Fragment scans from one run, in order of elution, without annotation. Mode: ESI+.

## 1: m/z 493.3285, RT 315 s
99.077;440 121.101;490 139.085;669 143.109;424 157.062;457
157.099;424 161.097;424 167.102;473 195.103;457 201.147;490
221.084;424 221.110;440 236.163;701 259.200;734 277.171;457
277.218;457 295.230;685 303.193;587 338.127;424 348.769;473
377.274;571 413.328;718 418.258;506 437.378;506 441.207;636
449.303;1158 450.309;848 451.199;424 459.386;440 473.357;538
479.336;865 490.295;473 491.249;1387 491.328;1941 491.382;604
493.330;10000

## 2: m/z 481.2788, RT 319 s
103.071;512 109.090;694 133.086;479 149.134;463 215.168;446
250.105;545 293.210;1521 315.159;430 343.282;612 383.326;479
401.352;529 415.358;645 421.074;529 423.196;1124 424.199;1058
425.341;1223 426.348;430 437.318;512 440.344;430 443.359;2429
461.360;1058 462.369;545 478.348;843 479.259;10000 479.327;1537
479.369;843 481.280;7949

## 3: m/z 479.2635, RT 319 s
89.052;596 123.113;596 127.144;840 133.020;1057 153.067;677
171.105;922 191.138;651 197.089;677 209.080;786 216.176;732
269.144;813 271.209;623 283.183;704 284.175;732 337.247;623
343.697;704 349.122;759 351.170;623 355.299;1084 367.144;651
377.328;732 379.179;922 423.189;1382 425.340;1246 441.352;1030
443.325;1761 443.357;2737 447.275;623 459.349;975 461.363;2222
463.329;704 476.322;894 476.374;1544 477.302;2195 477.348;2330
479.262;10000

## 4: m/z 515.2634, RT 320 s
89.048;619 116.031;693 165.093;619 166.947;619 167.144;693
179.006;594 217.122;594 219.092;594 225.131;668 245.229;842
247.173;594 249.146;643 258.213;619 271.268;817 294.185;619
326.305;792 327.200;643 348.160;619 371.258;1857 415.285;668
426.288;643 429.303;1039 435.366;693 455.310;1114 477.316;743
495.355;891 497.293;668 511.831;1064 512.337;1361 512.374;1337
512.835;1832 513.277;743 513.325;6880 513.353;7896 513.436;718
515.267;10000

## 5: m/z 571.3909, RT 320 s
81.026;1694 115.071;2476 156.093;2834 165.092;977 173.111;1564
185.115;7168 204.185;945 209.111;1042 211.130;847 212.129;814
214.137;847 226.078;945 237.128;880 246.101;1238 248.210;880
261.107;1498 263.133;1140 263.236;1857 277.220;1726 284.231;912
291.158;1010 302.207;1042 337.107;2117 351.238;912 369.223;1075
387.233;1205 394.286;847 471.424;945 503.324;1010 533.386;1108
568.324;1564 568.421;1759 569.291;1466 569.396;10000 569.466;2117
571.389;3420

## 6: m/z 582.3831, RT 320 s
108.079;598 115.071;521 183.091;618 237.148;637 261.112;637
262.993;637 266.144;540 284.990;540 301.180;463 309.309;482
319.067;618 325.152;521 327.157;579 332.304;540 337.107;1448
343.287;521 375.298;792 387.233;502 389.785;502 407.266;463
411.351;714 419.290;656 431.192;502 431.346;540 435.366;540
507.383;714 536.412;521 558.008;734 563.445;714 571.393;521
579.359;1235 579.384;1564 580.327;1197 580.379;792 580.664;1081
582.381;10000

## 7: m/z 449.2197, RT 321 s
82.069;244 101.058;207 149.055;503 149.134;185 161.091;207
169.077;177 177.022;222 177.166;266 181.069;177 195.098;251
213.026;185 225.160;207 239.145;192 243.168;177 245.155;192
273.248;192 275.268;296 279.206;237 288.276;192 303.242;222
307.266;177 321.237;333 353.297;185 385.346;215 403.065;185
413.338;503 429.348;237 431.357;1864 432.373;540 433.357;296
446.246;222 446.376;237 447.253;518 447.307;1124 447.346;821
449.218;10000

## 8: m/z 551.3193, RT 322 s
125.033;105 151.110;78 157.010;103 161.114;81 169.119;73
183.119;105 211.103;83 235.118;76 269.141;88 283.119;73
293.033;81 293.137;127 299.060;68 311.082;71 319.920;68
338.091;73 389.223;68 435.282;78 449.248;257 451.263;169
477.244;169 478.263;81 495.268;195 496.444;83 518.839;78
532.386;73 533.365;71 535.368;78 543.552;71 548.353;103
548.400;95 549.302;609 549.375;565 549.543;68 551.320;10000

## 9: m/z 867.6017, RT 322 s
365.136;323 436.234;323 448.339;333 463.324;441 505.344;421
522.324;314 550.352;323 551.323;7510 552.321;3550 553.345;549
559.290;304 600.421;323 662.406;314 707.488;382 863.580;1030
864.509;961 864.596;1245 865.424;333 865.584;784 867.603;10000

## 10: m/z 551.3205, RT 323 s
85.094;75 115.072;75 140.080;83 157.069;86 204.168;80
206.131;86 207.135;88 209.119;166 237.075;80 279.164;80
294.157;80 310.700;110 337.106;99 355.071;102 371.250;107
386.232;94 405.306;110 421.182;88 425.229;99 449.248;434
451.264;94 451.305;107 452.260;145 477.247;289 478.247;172
480.781;97 491.324;107 493.244;166 495.260;134 527.339;83
530.443;83 548.360;174 548.414;153 549.304;1401 549.380;448
551.318;10000

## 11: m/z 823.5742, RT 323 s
87.033;149 137.101;173 164.118;161 184.074;221 197.149;197
205.143;161 209.155;191 237.100;155 279.210;173 281.128;155
337.108;532 365.137;377 373.220;155 393.240;149 435.217;263
461.329;179 463.364;167 477.319;149 499.336;179 505.365;155
515.272;149 525.280;161 573.508;179 595.397;149 641.442;245
721.145;173 751.496;161 802.533;179 819.486;412 819.528;640
819.578;759 820.486;640 820.535;317 820.601;699 821.540;1004
823.574;10000

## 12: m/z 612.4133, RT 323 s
95.088;217 107.083;177 111.041;269 141.124;210 149.130;184
165.167;184 177.103;190 190.166;190 243.157;184 279.194;210
287.245;184 302.204;184 305.236;230 309.256;223 310.182;236
315.298;184 317.178;624 356.069;355 393.359;368 399.229;184
411.356;427 429.366;571 430.375;256 437.336;243 437.377;217
439.328;184 521.398;236 548.474;184 601.418;184 609.326;630
609.413;256 609.475;565 609.880;184 610.403;558 610.473;256
612.415;10000

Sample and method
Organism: Homo sapiens
Instrument: maXis
Study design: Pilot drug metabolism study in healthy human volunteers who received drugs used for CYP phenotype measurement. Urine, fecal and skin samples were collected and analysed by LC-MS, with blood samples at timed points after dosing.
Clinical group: healthy
Material: skin
Study: DrugMetabolism
MassIVE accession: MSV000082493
